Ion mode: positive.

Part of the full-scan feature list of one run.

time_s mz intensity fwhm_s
965 513.523 1.9e1 9
965 424.375 1.9e1 3
965 105.956 1.2e1 4
966 630.611 5.4e1 6
966 574.536 5.3e1 4
966 623.628 4.6e1 4
966 577.550 4.1e1 7
966 670.636 3.9e1 5
966 572.519 3.0e1 3
966 652.675 5.5e1 8
966 589.563 4.6e1 9
966 569.598 3.6e1 4
966 856.538 2.9e1 10
966 535.500 2.6e1 5
966 145.958 2.4e1 18
966 637.402 9.1e0 4
967 595.598 5.4e1 6
967 406.334 4.4e1 4
967 535.512 3.0e1 5
967 521.490 2.3e1 4
967 136.026 1.7e1 4
967 861.504 4.3e1 10
968 591.572 4.8e1 6
968 184.989 4.7e1 11
968 339.350 2.4e1 12
968 581.587 5.6e1 13
968 619.605 5.2e1 2
968 704.718 4.1e1 5
968 611.632 3.9e1 3
968 512.529 3.7e1 6
968 861.484 3.1e1 7
968 570.590 2.6e1 4
968 705.705 2.5e1 5
968 667.696 1.9e1 5
968 519.472 1.9e1 4
968 557.476 1.8e1 4
968 734.752 1.8e1 4
968 336.320 1.6e1 3
969 563.540 4.2e1 6
969 628.594 3.9e1 5
969 243.888 3.5e1 7
969 663.470 2.4e1 3
969 579.571 6.1e1 38
969 630.606 5.9e1 7
969 520.486 3.6e1 5
969 625.638 3.3e1 4
969 583.612 2.9e1 6
969 511.511 2.7e1 18
969 730.716 2.6e1 8
969 147.939 1.1e1 9
970 660.651 6.3e1 24
970 610.638 6.0e1 7
970 603.562 4.4e1 6
970 182.196 4.1e1 5
970 742.728 1.8e1 6
970 702.557 1.7e1 7
970 341.281 1.3e1 3
970 100.011 9.0e0 4
970 593.594 5.0e1 12
970 508.481 3.8e1 4
970 702.668 3.6e1 7
970 494.470 2.8e1 6
970 687.677 2.7e1 7
970 385.312 2.2e1 5
970 728.680 2.1e1 5
970 558.492 2.0e1 5
970 138.980 1.3e1 9
971 605.590 5.1e1 9
971 510.498 4.7e1 7
971 549.519 3.9e1 19
971 102.132 1.7e1 4
971 644.622 5.2e1 14
971 548.521 4.9e1 4
971 496.487 4.1e1 3
971 686.660 4.0e1 4
971 523.503 3.5e1 6
971 663.669 3.3e1 5
971 537.518 3.1e1 4
971 732.726 3.0e1 7
971 681.709 2.9e1 4
971 684.643 2.5e1 4
971 703.685 2.5e1 6
971 518.474 2.2e1 3
971 371.282 2.1e1 6
971 245.890 1.9e1 5
971 105.960 1.0e1 8
972 406.338 5.2e1 14
972 591.566 4.8e1 3
972 658.639 3.7e1 5
972 357.268 3.3e1 8
972 641.584 2.8e1 3
972 509.488 2.4e1 12
972 542.561 2.4e1 4
972 539.540 3.7e1 6
972 614.564 3.7e1 7
972 506.471 2.8e1 10
972 310.313 2.6e1 4
973 674.670 5.1e1 3
973 556.580 3.7e1 6
973 182.192 3.6e1 4
973 586.544 3.3e1 3
973 927.254 1.5e1 6
973 101.510 9.1e0 4
973 638.662 6.2e1 12
973 540.554 5.9e1 11
973 574.533 5.1e1 10
973 628.591 4.6e1 3
973 675.670 3.8e1 15
973 657.611 3.1e1 3
973 313.252 2.5e1 4
973 141.989 2.3e1 10
973 102.128 1.8e1 3
974 589.552 4.1e1 12
974 642.605 4.1e1 6
974 706.728 3.3e1 5
974 573.520 2.8e1 5
974 103.961 2.4e1 10
974 883.478 2.4e1 7
974 693.701 2.1e1 6
974 695.597 2.1e1 5
974 491.432 1.7e1 6
974 363.317 1.1e1 4
974 621.628 5.0e1 6
974 690.694 4.8e1 7
974 611.610 4.7e1 4
974 553.554 4.5e1 7
974 645.627 4.0e1 5
974 546.499 3.6e1 4
974 399.305 2.9e1 3
974 751.541 2.3e1 10
974 484.495 2.2e1 5
974 514.547 1.8e1 5
975 534.504 4.2e1 9
975 704.717 3.5e1 9
975 587.534 3.3e1 11
975 407.338 1.9e1 5
975 619.451 1.6e1 3
975 453.778 1.4e1 6
975 577.557 5.7e1 11
975 658.643 5.5e1 3
975 526.531 4.9e1 6
975 661.653 4.2e1 14
975 551.552 3.5e1 4
975 682.650 2.9e1 8
975 625.672 2.8e1 4
975 640.677 2.5e1 3
975 517.462 1.5e1 9
975 452.417 1.4e1 4
975 502.452 1.4e1 3
975 105.955 1.3e1 4
976 624.648 5.8e1 8
976 652.672 5.8e1 4
976 536.518 5.6e1 7
976 718.699 3.7e1 7
976 687.658 2.9e1 7
976 607.606 5.8e1 10
976 536.527 5.7e1 8
976 401.296 2.8e1 11
976 705.728 1.8e1 5
976 556.465 1.8e1 7
976 113.018 1.7e1 4
976 708.508 1.5e1 5
977 672.653 5.4e1 10
977 540.563 4.8e1 3
977 561.523 3.1e1 3
977 555.581 2.8e1 5
977 519.469 2.6e1 3
977 599.547 2.4e1 4
977 633.152 1.7e1 4
977 513.523 1.4e1 4
977 170.099 1.2e1 9
977 662.669 6.3e1 3
977 674.655 5.2e1 6
977 660.642 4.9e1 6
977 563.538 4.7e1 17
977 621.613 4.6e1 6
977 665.682 4.0e1 5
977 523.509 3.1e1 9
977 401.301 2.5e1 7
978 551.542 4.7e1 5
978 673.644 3.1e1 5
978 714.704 2.9e1 4
978 689.657 2.8e1 5
978 701.666 2.5e1 3
978 112.521 1.7e1 7
978 635.639 5.1e1 4
978 605.596 5.0e1 4
978 534.513 4.3e1 13
978 217.113 2.6e1 6
978 493.465 1.8e1 6
978 927.265 1.6e1 3
979 616.592 6.2e1 23
979 688.678 4.5e1 17
979 525.523 3.4e1 3
979 737.735 1.8e1 5
979 715.692 1.6e1 4
979 617.591 5.5e1 8
979 629.583 3.5e1 5
979 685.639 2.7e1 4
979 653.684 2.2e1 4
